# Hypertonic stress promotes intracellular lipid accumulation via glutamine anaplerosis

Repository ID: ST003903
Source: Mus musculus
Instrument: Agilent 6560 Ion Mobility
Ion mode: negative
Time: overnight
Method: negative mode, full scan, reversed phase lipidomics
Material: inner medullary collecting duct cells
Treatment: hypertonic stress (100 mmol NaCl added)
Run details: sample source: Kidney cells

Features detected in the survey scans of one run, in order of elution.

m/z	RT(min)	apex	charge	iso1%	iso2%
295.0024	9.37	1.1e4	-	-	-
251.0047	9.37	8.9e3	-	-	-
369.0345	9.37	7.8e3	-	-	-
299.0010	9.38	1.2e4	-	-	-
209.0032	9.38	1.2e4	-	-	-
335.0057	9.38	1.1e4	-	-	-
303.0028	9.38	9.6e3	-	-	-
236.9974	9.40	1.4e4	-	-	-
369.0036	9.40	1.3e4	-	-	-
276.9967	9.40	1.2e4	-	-	-
562.3875	9.40	1.2e4	-	-	-
409.0099	9.40	1.0e4	-	-	-
231.0035	9.40	1.0e4	-	-	-
264.9910	9.40	9.8e3	-	-	-
261.0004	9.40	7.7e3	-	-	-
162.9824	9.42	1.1e4	-	-	-
263.0033	9.42	9.7e3	-	-	-
219.0040	9.42	9.3e3	-	-	-
292.9985	9.42	9.2e3	-	-	-
836.5641	9.42	8.5e3	1	59	-
116.9959	9.42	7.5e3	-	-	-
357.0039	9.43	1.3e4	-	-	-
254.9877	9.43	1.1e4	-	-	-
337.0082	9.43	1.1e4	-	-	-
285.0007	9.45	1.1e4	-	-	-
551.0224	9.45	1.0e4	-	-	-
435.0132	9.47	1.3e4	-	-	-
820.5692	9.47	8.5e3	-	-	-
222.9985	9.47	8.5e3	-	-	-
279.0029	9.48	9.3e3	-	-	-
862.5799	9.50	1.2e4	1	52	-
451.0159	9.50	1.1e4	-	-	-
685.0372	9.50	9.8e3	-	-	-
439.0176	9.50	9.3e3	-	-	-
597.0273	9.52	1.1e4	-	-	-
517.0193	9.52	1.0e4	-	-	-
763.0428	9.52	9.6e3	-	-	-
779.0443	9.52	8.9e3	-	-	-
587.0268	9.53	1.1e4	-	-	-
673.0354	9.53	1.1e4	-	-	-
687.0370	9.53	1.1e4	-	-	-
757.0420	9.53	1.0e4	-	-	-
637.0316	9.53	1.0e4	-	-	-
719.0395	9.53	9.9e3	-	-	-
701.0377	9.53	9.8e3	-	-	-
751.0421	9.53	9.4e3	-	-	-
849.0504	9.53	9.4e3	-	-	-
373.1859	9.53	9.1e3	-	-	-
479.4453	9.53	8.9e3	-	-	-
809.0461	9.53	8.9e3	-	-	-
778.5021	9.53	8.8e3	-	-	-
831.0498	9.53	8.8e3	-	-	-
883.0523	9.53	8.4e3	-	-	-
299.1493	9.53	8.0e3	-	-	-
937.0572	9.53	7.9e3	-	-	-
929.0568	9.53	7.9e3	-	-	-
953.0586	9.53	7.8e3	-	-	-
565.5177	9.53	7.7e3	-	-	-
913.0557	9.53	7.5e3	-	-	-
957.0593	9.53	7.5e3	-	-	-
865.5012	9.55	1.6e4	1	54	-
495.4410	9.55	1.4e4	-	-	-
173.0452	9.55	1.3e4	-	-	-
513.0209	9.55	1.3e4	-	-	-
481.0170	9.55	1.2e4	-	-	-
595.0267	9.55	1.2e4	-	-	-
565.0253	9.55	1.1e4	-	-	-
155.0711	9.55	1.1e4	-	-	-
657.0345	9.55	1.1e4	-	-	-
523.0210	9.55	1.1e4	-	-	-
615.0299	9.55	1.1e4	-	-	-
345.0120	9.55	1.1e4	-	-	-
619.0298	9.55	1.1e4	-	-	-
489.2720	9.55	1.0e4	-	-	-
459.2282	9.55	1.0e4	-	-	-
783.0446	9.55	1.0e4	-	-	-
695.0353	9.55	1.0e4	-	-	-
677.0340	9.55	1.0e4	-	-	-
691.0359	9.55	9.8e3	-	-	-
797.0456	9.55	9.8e3	-	-	-
329.1603	9.55	9.7e3	-	-	-
851.0501	9.55	9.7e3	-	-	-
635.0326	9.55	9.6e3	-	-	-
250.9941	9.55	9.6e3	-	-	-
717.0407	9.55	9.5e3	-	-	-
837.0485	9.55	9.3e3	-	-	-
649.0320	9.55	9.2e3	-	-	-
823.0467	9.55	9.2e3	-	-	-
667.0349	9.55	9.2e3	-	-	-
387.2011	9.55	8.9e3	-	-	-
813.0477	9.55	8.8e3	-	-	-
847.0501	9.55	8.6e3	-	-	-
889.0533	9.55	8.6e3	-	-	-
357.1900	9.55	8.5e3	-	-	-
431.2283	9.55	8.4e3	-	-	-
899.0551	9.55	8.2e3	-	-	-
967.0582	9.55	8.2e3	-	-	-
875.0523	9.55	8.1e3	-	-	-
931.0568	9.55	8.1e3	-	-	-
877.0530	9.55	8.0e3	-	-	-
965.0600	9.55	7.9e3	-	-	-
867.0519	9.55	7.9e3	-	-	-
1055.0679	9.55	7.7e3	-	-	-
403.1961	9.55	7.7e3	-	-	-
666.5104	9.55	7.7e3	-	-	-
311.1686	9.57	1.7e4	-	-	-
185.0278	9.57	1.7e4	-	-	-
1270.7598	9.57	1.4e4	1	82	-
693.0365	9.57	1.2e4	-	-	-
563.0241	9.57	1.1e4	-	-	-
641.0325	9.57	1.1e4	-	-	-
739.0412	9.57	1.1e4	-	-	-
541.0243	9.57	1.1e4	-	-	-
917.5384	9.57	1.1e4	-	-	-
557.0264	9.57	1.1e4	-	-	-
659.0332	9.57	1.1e4	-	-	-
846.5849	9.57	1.1e4	-	-	-
491.0188	9.57	1.1e4	-	-	-
507.0219	9.57	1.0e4	-	-	-
759.0410	9.57	9.9e3	-	-	-
855.0495	9.57	9.9e3	-	-	-
819.0471	9.57	9.7e3	-	-	-
787.0445	9.57	9.7e3	-	-	-
773.0425	9.57	9.7e3	-	-	-
589.0291	9.57	9.7e3	-	-	-
593.5131	9.57	9.7e3	-	-	-
741.0396	9.57	9.5e3	-	-	-
111.0449	9.57	9.5e3	-	-	-
765.0428	9.57	9.5e3	-	-	-
539.0228	9.57	9.5e3	-	-	-
737.0405	9.57	9.5e3	-	-	-
727.0378	9.57	9.5e3	-	-	-
807.0462	9.57	9.4e3	-	-	-
139.0064	9.57	9.3e3	-	-	-
553.4814	9.57	9.2e3	-	-	-
839.0487	9.57	9.1e3	-	-	-
887.0521	9.57	8.9e3	-	-	-
817.0479	9.57	8.9e3	-	-	-
523.4715	9.57	8.7e3	-	-	-
879.0526	9.57	8.7e3	-	-	-
1144.9257	9.57	8.7e3	-	-	-
781.0451	9.57	8.6e3	-	-	-
881.0532	9.57	8.6e3	-	-	-
861.0511	9.57	8.5e3	-	-	-
893.0538	9.57	8.5e3	-	-	-
415.2323	9.57	8.5e3	-	-	-
869.0515	9.57	8.2e3	-	-	-
389.1806	9.57	7.9e3	-	-	-
127.0399	9.57	7.8e3	-	-	-
317.1595	9.57	7.7e3	-	-	-
927.0568	9.57	7.6e3	-	-	-
265.1470	9.57	7.6e3	-	-	-
345.1553	9.57	7.5e3	-	-	-
1253.7694	9.58	1.2e4	1	78	-
511.0224	9.58	1.2e4	-	-	-
611.0300	9.58	1.1e4	-	-	-
645.0304	9.58	1.1e4	-	-	-
627.0302	9.58	1.1e4	-	-	-
647.0327	9.58	1.1e4	-	-	-
669.0345	9.58	1.1e4	-	-	-
429.0156	9.58	1.1e4	-	-	-
723.0390	9.58	1.1e4	-	-	-
461.0177	9.58	1.1e4	-	-	-
555.0235	9.58	1.1e4	-	-	-
585.0268	9.58	1.1e4	-	-	-
623.0311	9.58	1.0e4	-	-	-
709.0371	9.58	1.0e4	-	-	-
775.0437	9.58	1.0e4	-	-	-
567.0243	9.58	1.0e4	-	-	-
711.0376	9.58	1.0e4	-	-	-
707.0383	9.58	1.0e4	-	-	-
571.0274	9.58	9.9e3	-	-	-
785.0452	9.58	9.7e3	-	-	-
521.0215	9.58	9.5e3	-	-	-
803.0462	9.58	9.3e3	-	-	-
699.0376	9.58	9.3e3	-	-	-
897.0538	9.58	9.3e3	-	-	-
749.0426	9.58	9.2e3	-	-	-
801.0461	9.58	9.1e3	-	-	-
829.0490	9.58	9.0e3	-	-	-
907.0554	9.58	8.9e3	-	-	-
795.0454	9.58	8.9e3	-	-	-
895.0542	9.58	8.9e3	-	-	-
865.0512	9.58	8.7e3	-	-	-
827.0475	9.58	8.4e3	-	-	-
917.0554	9.58	8.0e3	-	-	-
185.0814	9.58	8.0e3	-	-	-
981.0612	9.58	7.8e3	-	-	-
461.2372	9.58	7.8e3	-	-	-
643.0329	9.60	1.1e4	-	-	-
471.0158	9.60	1.1e4	-	-	-
477.0193	9.60	1.1e4	-	-	-
675.0357	9.60	1.1e4	-	-	-
633.0320	9.60	1.1e4	-	-	-
651.0329	9.60	1.1e4	-	-	-
591.0289	9.60	1.1e4	-	-	-
485.0168	9.60	1.1e4	-	-	-
411.0132	9.60	1.1e4	-	-	-
445.0182	9.60	1.1e4	-	-	-
549.0223	9.60	1.0e4	-	-	-
663.0320	9.60	1.0e4	-	-	-
347.0059	9.60	9.9e3	-	-	-
791.0439	9.60	9.8e3	-	-	-
753.0426	9.60	9.4e3	-	-	-
731.0397	9.60	9.1e3	-	-	-
835.0486	9.60	9.1e3	-	-	-
833.0488	9.60	9.1e3	-	-	-
761.0421	9.60	9.0e3	-	-	-
815.0471	9.60	9.0e3	-	-	-
871.0518	9.60	8.3e3	-	-	-
845.0501	9.60	8.2e3	-	-	-
885.0531	9.60	8.0e3	-	-	-
891.0530	9.60	7.9e3	-	-	-
911.0557	9.60	7.9e3	-	-	-
933.0570	9.60	7.9e3	-	-	-
925.0564	9.60	7.8e3	-	-	-
945.0581	9.60	7.5e3	-	-	-
665.0342	9.61	1.1e4	-	-	-
545.0231	9.61	1.1e4	-	-	-
683.0358	9.61	1.1e4	-	-	-
425.0133	9.61	9.8e3	-	-	-
535.0215	9.61	9.7e3	-	-	-
793.0455	9.61	9.7e3	-	-	-
158.9770	9.61	9.1e3	-	-	-
617.0292	9.61	9.1e3	-	-	-
843.0497	9.61	8.8e3	-	-	-
859.0505	9.61	8.5e3	-	-	-
919.0558	9.61	8.3e3	-	-	-
170.9875	9.61	8.3e3	-	-	-
292.9967	9.61	7.9e3	-	-	-
909.0558	9.61	7.6e3	-	-	-
901.5427	9.61	7.6e3	-	-	-
959.0594	9.61	7.5e3	-	-	-
575.0277	9.63	1.1e4	-	-	-
230.9873	9.63	9.8e3	-	-	-
186.9993	9.63	9.6e3	-	-	-
789.0445	9.63	9.4e3	-	-	-
251.0030	9.63	8.4e3	-	-	-
301.0048	9.65	1.2e4	-	-	-
725.0390	9.65	1.1e4	-	-	-
473.0156	9.65	1.0e4	-	-	-
697.0378	9.65	9.6e3	-	-	-
755.0417	9.65	9.6e3	-	-	-
252.9910	9.65	8.6e3	-	-	-
935.0577	9.65	8.1e3	-	-	-
333.0092	9.66	1.2e4	-	-	-
241.0073	9.66	1.2e4	-	-	-
427.0149	9.66	1.1e4	-	-	-
233.0035	9.66	9.0e3	-	-	-
271.0054	9.66	8.5e3	-	-	-
326.9989	9.70	1.0e4	-	-	-
343.0053	9.70	1.0e4	-	-	-
267.0019	9.70	9.4e3	-	-	-
251.0100	9.70	8.9e3	-	-	-
547.0236	9.71	1.2e4	-	-	-
315.0087	9.71	8.6e3	-	-	-
255.0032	9.71	8.1e3	-	-	-
283.0028	9.73	1.1e4	-	-	-
315.0061	9.73	1.0e4	-	-	-
264.9962	9.76	1.1e4	-	-	-
214.9943	9.76	9.4e3	-	-	-
296.9976	9.78	1.0e4	-	-	-
244.9966	9.80	1.1e4	-	-	-
289.0055	9.80	1.0e4	-	-	-
808.5351	9.80	9.1e3	-	-	-
539.0202	9.80	9.0e3	-	-	-
305.0074	9.81	1.0e4	-	-	-
369.0328	9.81	8.4e3	-	-	-
754.5015	9.83	1.4e4	1	43	-
292.9990	9.83	8.9e3	-	-	-
738.5064	9.86	8.1e3	-	-	-
242.9881	9.88	1.1e4	-	-	-
337.0081	9.88	1.1e4	-	-	-
303.0059	9.88	1.1e4	-	-	-
263.0019	9.88	9.1e3	-	-	-
231.0037	9.88	8.3e3	-	-	-
242.9912	9.91	1.2e4	-	-	-
820.5683	10.00	1.2e4	1	55	-
284.9985	10.05	1.1e4	-	-	-
309.0003	10.06	1.7e4	-	-	-
818.5511	10.06	9.9e3	-	-	-
433.0139	10.08	1.4e4	-	-	-
230.9875	10.08	1.2e4	-	-	-
451.0167	10.08	1.1e4	-	-	-
231.0045	10.08	9.6e3	-	-	-
267.0054	10.08	8.4e3	-	-	-
251.0037	10.08	8.2e3	-	-	-
323.0097	10.10	1.8e4	-	-	-
465.0174	10.10	1.4e4	-	-	-
717.5137	10.10	1.3e4	1	47	-
361.0088	10.10	1.2e4	-	-	-
305.0200	10.10	1.0e4	-	-	-
307.0032	10.11	1.5e4	-	-	-
817.5014	10.11	1.4e4	1	63	-
363.0086	10.11	1.3e4	-	-	-
254.9877	10.11	1.2e4	-	-	-
255.0062	10.11	1.0e4	-	-	-
252.9908	10.11	1.0e4	-	-	-
202.9946	10.11	7.4e3	-	-	-
846.5841	10.13	1.4e4	1	53	-
220.9848	10.13	9.7e3	-	-	-
369.0335	10.13	8.1e3	-	-	-
221.0028	10.13	7.5e3	-	-	-
767.4864	10.16	8.2e3	-	-	-
754.5018	10.20	9.1e3	-	-	-
720.4798	10.20	7.8e3	-	-	-
264.9911	10.21	1.1e4	-	-	-
844.5718	10.21	9.4e3	-	-	-
867.5172	10.23	9.8e3	1	56	-
879.5014	10.23	9.3e3	-	-	-
222.9988	10.23	9.0e3	-	-	-
265.0089	10.23	8.3e3	-	-	-
305.0065	10.25	1.2e4	-	-	-
780.5168	10.25	9.8e3	1	54	-
250.9945	10.25	8.6e3	-	-	-
311.2951	10.28	2.1e4	-	-	-
369.0039	10.28	1.3e4	-	-	-
266.9988	10.28	9.8e3	-	-	-
347.0082	10.28	9.6e3	-	-	-
649.0319	10.28	9.6e3	-	-	-
369.0333	10.28	9.0e3	-	-	-
261.0003	10.29	8.1e3	-	-	-
843.5181	10.31	1.1e4	1	55	-
439.0132	10.31	1.1e4	-	-	-
298.9948	10.31	1.0e4	-	-	-
1191.7688	10.33	1.2e4	1	76	-
539.0254	10.33	1.0e4	-	-	-
218.9879	10.33	1.0e4	-	-	-
915.5978	10.34	1.7e4	1	55	-
455.0150	10.34	1.4e4	-	-	-
715.0390	10.34	9.9e3	-	-	-
230.9983	10.36	1.0e4	-	-	-
788.5423	10.38	1.4e4	1	51	-
538.4916	10.38	9.8e3	-	-	-
295.0026	10.38	9.6e3	-	-	-
296.9971	10.39	9.1e3	-	-	-
230.9881	10.43	1.2e4	-	-	-
270.9974	10.43	8.4e3	-	-	-
304.9973	10.44	1.1e4	-	-	-
305.0202	10.44	9.2e3	-	-	-
351.0071	10.46	1.7e4	-	-	-
267.0058	10.46	9.4e3	-	-	-
280.9977	10.48	1.3e4	-	-	-
321.0079	10.48	1.2e4	-	-	-
798.5278	10.48	9.8e3	-	-	-
521.4929	10.48	9.2e3	-	-	-
720.4808	10.49	2.0e4	1	45	-
469.0192	10.49	1.3e4	-	-	-
371.0098	10.49	1.2e4	-	-	-
231.0048	10.49	1.0e4	-	-	-
825.0478	10.49	8.4e3	-	-	-
283.0023	10.51	1.2e4	-	-	-
527.0226	10.51	1.1e4	-	-	-
489.0181	10.51	1.1e4	-	-	-
555.0230	10.51	1.1e4	-	-	-
228.9909	10.51	9.1e3	-	-	-
762.5090	10.51	7.6e3	-	-	-
303.0026	10.53	1.1e4	-	-	-
503.0189	10.53	1.0e4	-	-	-
283.0172	10.53	8.8e3	-	-	-
919.5536	10.53	8.4e3	-	-	-
363.3267	10.54	1.2e4	-	-	-
353.0078	10.54	1.2e4	-	-	-
271.0051	10.54	8.5e3	-	-	-
537.0219	10.56	1.2e4	-	-	-
250.9939	10.56	7.9e3	-	-	-
451.0058	10.58	1.2e4	-	-	-
286.9990	10.61	1.4e4	-	-	-
589.0294	10.61	1.1e4	-	-	-
389.0096	10.63	1.2e4	-	-	-
266.9994	10.63	9.9e3	-	-	-
678.4710	10.63	9.9e3	-	-	-
734.4821	10.64	1.1e4	-	-	-
738.5077	10.64	7.5e3	-	-	-
192.9907	10.66	1.4e4	-	-	-
805.4884	10.66	7.8e3	-	-	-
794.5067	10.68	1.9e4	-	-	-
234.9997	10.68	8.7e3	-	-	-
764.5216	10.68	7.8e3	-	-	-
650.4032	10.69	1.2e4	-	-	-
377.0092	10.69	1.0e4	-	-	-
845.5870	10.69	9.9e3	-	-	-
794.5491	10.69	8.1e3	-	-	-
564.4030	10.71	1.7e4	1	42	-
311.0048	10.71	9.5e3	-	-	-
917.5381	10.71	9.3e3	-	-	-
299.0006	10.73	1.3e4	-	-	-
467.0158	10.73	1.2e4	-	-	-
297.0005	10.73	1.1e4	-	-	-
393.0107	10.73	9.9e3	-	-	-
680.4139	10.73	7.9e3	-	-	-
577.5190	10.73	7.4e3	-	-	-
319.0027	10.76	1.6e4	-	-	-
401.0095	10.76	1.5e4	-	-	-
241.0070	10.76	1.3e4	-	-	-
387.0142	10.76	1.3e4	-	-	-
325.0017	10.76	1.2e4	-	-	-
499.0188	10.76	1.1e4	-	-	-
327.0027	10.76	9.9e3	-	-	-
449.0152	10.78	1.2e4	-	-	-
